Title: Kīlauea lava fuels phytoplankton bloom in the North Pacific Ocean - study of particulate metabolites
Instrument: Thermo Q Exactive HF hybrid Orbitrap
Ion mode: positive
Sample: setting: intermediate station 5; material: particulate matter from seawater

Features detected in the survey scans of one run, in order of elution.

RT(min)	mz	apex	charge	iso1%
0.52	164.0669	4.7e5	-	-
0.52	141.0510	4.5e5	-	-
0.52	136.0619	2.8e5	-	-
0.53	114.9718	7.0e5	-	-
0.53	165.9830	4.6e5	-	-
0.53	146.9614	3.3e5	-	-
0.53	196.0480	2.0e5	-	-
0.53	109.0764	2.0e5	-	-
0.53	169.9977	1.7e5	-	-
0.53	107.9508	1.7e5	-	-
0.53	199.0295	1.5e5	-	-
0.53	166.9431	1.5e5	-	-
0.53	191.9561	1.5e5	-	-
0.53	112.0873	1.3e5	-	-
0.53	126.9556	1.3e5	-	-
0.53	103.9560	1.3e5	-	-
0.53	171.0345	1.3e5	-	-
0.53	101.0714	1.0e5	-	-
0.53	184.9610	9.6e4	-	-
0.53	236.9387	9.2e4	-	-
0.53	215.9800	8.7e4	-	-
0.53	151.0979	8.4e4	-	-
0.53	293.9995	7.7e4	-	-
0.53	97.0765	7.5e4	-	-
0.53	184.4855	7.5e4	-	-
0.53	167.9820	7.2e4	-	-
0.53	278.8905	6.9e4	-	-
0.53	163.9403	6.6e4	-	-
0.53	275.8890	6.6e4	-	-
0.53	293.8550	6.6e4	-	-
0.53	125.0824	6.6e4	-	-
0.53	105.9542	6.5e4	-	-
0.53	108.5179	5.8e4	-	-
0.53	251.9289	5.8e4	-	-
0.53	113.0461	5.8e4	-	-
0.53	202.9511	5.7e4	-	-
0.53	102.1282	5.3e4	-	-
0.53	225.9871	5.0e4	-	-
0.53	154.0975	4.7e4	-	-
0.53	104.0090	4.3e4	-	-
0.53	109.5244	3.3e4	-	-
0.53	137.9875	7.6e5	-	-
0.53	122.0195	4.5e5	-	-
0.53	189.9591	4.1e5	-	-
0.53	148.0185	2.9e5	-	-
0.53	121.9664	2.9e5	-	-
0.53	111.9848	2.8e5	-	-
0.53	227.9828	2.8e5	-	-
0.53	213.9830	2.5e5	-	-
0.53	176.0134	2.3e5	-	-
0.53	354.0333	1.6e5	-	-
0.53	123.9646	1.4e5	-	-
0.53	214.0037	1.1e5	-	-
0.53	216.0964	1.0e5	-	-
0.53	237.9378	1.0e5	-	-
0.53	217.9539	7.8e4	-	-
0.53	222.1125	7.3e4	-	-
0.53	125.9613	7.1e4	-	-
0.53	207.9251	6.7e4	-	-
0.53	255.0111	6.4e4	-	-
0.53	182.1360	5.9e4	-	-
0.53	112.9765	5.1e4	-	-
0.53	166.9831	5.0e4	-	-
0.53	160.9656	4.3e4	-	-
0.53	209.9222	4.2e4	-	-
0.53	191.9780	3.5e4	-	-
0.53	194.9381	3.4e4	-	-
0.54	97.0289	3.2e5	-	-
0.54	130.0864	1.5e5	-	-
0.54	119.0899	1.3e5	-	-
0.54	127.9669	6.1e4	-	-
0.54	208.1333	3.5e4	-	-
0.54	162.9982	3.3e4	-	-
0.54	150.0142	4.5e5	-	-
0.54	98.9846	6.1e4	-	-
0.54	120.0446	4.7e4	-	-
0.54	135.9922	4.1e4	-	-
0.55	119.0687	1.5e5	-	-
0.55	260.9538	1.4e5	-	-
0.55	279.1592	4.5e4	-	-
0.55	125.0235	4.0e4	-	-
0.55	117.0549	3.3e4	-	-
0.55	156.9841	3.1e5	-	-
0.55	231.1163	2.0e5	-	-
0.55	133.9681	1.1e5	-	-
0.55	200.9913	1.0e5	-	-
0.55	339.0687	9.5e4	-	-
0.55	158.9810	9.0e4	-	-
0.55	200.1465	6.1e4	-	-
0.55	98.0605	5.4e4	-	-
0.55	112.0760	5.1e4	-	-
0.55	168.9606	4.7e4	-	-
0.55	131.0704	4.1e4	-	-
0.55	135.9652	3.9e4	-	-
0.55	103.0870	3.8e4	-	-
0.55	276.9132	3.7e4	-	-
0.55	371.1013	3.6e4	-	-
0.55	224.0118	3.5e4	-	-
0.55	445.1202	3.4e4	-	-
0.55	235.1692	3.3e4	-	-
0.56	101.0601	5.0e5	-	-
0.56	108.0448	4.2e5	-	-
0.56	111.0808	3.0e5	-	-
0.56	109.1015	1.7e5	-	-
0.56	125.0599	1.5e5	-	-
0.56	111.0444	1.4e5	-	-
0.56	184.0030	1.3e5	-	-
0.56	198.0106	9.4e4	-	-
0.56	216.0543	7.8e4	-	-
0.56	189.9798	7.5e4	-	-
0.56	196.0169	6.4e4	-	-
0.56	137.0962	5.0e4	-	-
0.56	114.0553	4.4e4	-	-
0.57	115.0756	7.0e5	1	5
0.57	102.0918	6.1e5	-	-
0.57	129.0912	5.4e5	-	-
0.57	94.0656	4.3e5	-	-
0.57	95.0190	4.0e5	-	-
0.57	97.0653	4.0e5	-	-
0.57	173.0302	3.6e5	-	-
0.57	143.1067	3.4e5	-	-
0.57	113.0600	3.4e5	-	-
0.57	114.0916	3.0e5	-	-
0.57	139.1118	2.8e5	-	-
0.57	136.0216	2.7e5	-	-
0.57	127.0755	2.6e5	-	-
0.57	125.0963	2.6e5	-	-
0.57	100.1125	2.4e5	-	-
0.57	113.0964	2.1e5	-	-
0.57	95.0860	2.0e5	-	-
0.57	210.0584	1.7e5	-	-
0.57	99.0445	1.7e5	-	-
0.57	178.1227	1.4e5	-	-
0.57	127.1119	1.3e5	-	-
0.57	153.1274	1.1e5	-	-
0.57	121.1014	1.0e5	-	-
0.57	174.9946	1.0e5	-	-
0.57	116.0709	9.3e4	-	-
0.57	109.0652	8.8e4	-	-
0.57	135.0441	7.5e4	-	-
0.57	139.9822	7.1e4	-	-
0.57	126.9825	6.6e4	-	-
0.57	143.0703	6.2e4	-	-
0.57	135.1169	6.2e4	-	-
0.57	185.1536	6.1e4	-	-
0.57	96.0449	5.3e4	-	-
0.57	104.0710	5.0e4	-	-
0.57	163.1328	4.5e4	-	-
0.57	231.0189	4.1e4	-	-
0.57	151.0754	4.0e4	-	-
0.57	104.0266	3.7e4	-	-
0.57	106.0655	3.4e4	-	-
0.57	160.0304	3.4e4	-	-
0.57	139.0754	1.5e5	-	-
0.57	116.1073	1.1e5	-	-
0.57	153.0910	1.0e5	-	-
0.58	146.9804	8.7e5	-	-
0.59	168.0255	8.7e5	-	-
0.59	315.4380	8.5e5	-	-
0.59	273.9621	8.3e5	-	-
0.59	323.0912	8.0e5	-	-
0.59	181.0717	7.6e5	-	-
0.59	129.9794	6.9e5	-	-
0.59	159.5598	5.5e5	-	-
0.59	339.9458	8.6e5	2	70
0.59	312.2830	8.2e5	-	-
0.59	98.5507	7.6e5	-	-
0.59	327.9763	7.4e5	-	-
0.59	188.9865	7.3e5	-	-
0.60	104.9083	8.6e5	-	-
0.60	263.9338	7.5e5	-	-
0.60	327.2783	7.0e5	-	-
0.60	196.0388	7.5e5	-	-
0.60	326.6123	7.0e5	-	-
0.60	120.9758	7.0e5	-	-
0.60	180.5747	6.5e5	-	-
0.60	298.9503	5.5e5	-	-
0.61	454.3800	8.8e5	-	-
0.61	149.4778	8.5e5	-	-
0.61	371.9171	8.3e5	-	-
0.61	377.2430	8.2e5	-	-
0.61	171.5094	8.1e5	-	-
0.61	140.5337	7.8e5	-	-
0.61	118.4732	7.5e5	-	-
0.61	91.0196	7.1e5	-	-
0.61	128.4950	7.0e5	-	-
0.61	173.9902	6.7e5	-	-
0.61	276.4400	6.7e5	-	-
0.61	227.4568	6.0e5	-	-
0.61	306.9387	5.8e5	-	-
0.61	238.9648	8.8e5	-	-
0.61	458.8646	8.6e5	-	-
0.61	186.4970	8.5e5	-	-
0.61	210.4627	8.2e5	-	-
0.61	413.2398	8.2e5	-	-
0.61	300.4412	8.1e5	-	-
0.61	381.9045	8.0e5	-	-
0.61	164.4917	8.0e5	-	-
0.61	135.4671	7.9e5	-	-
0.61	357.9201	7.9e5	-	-
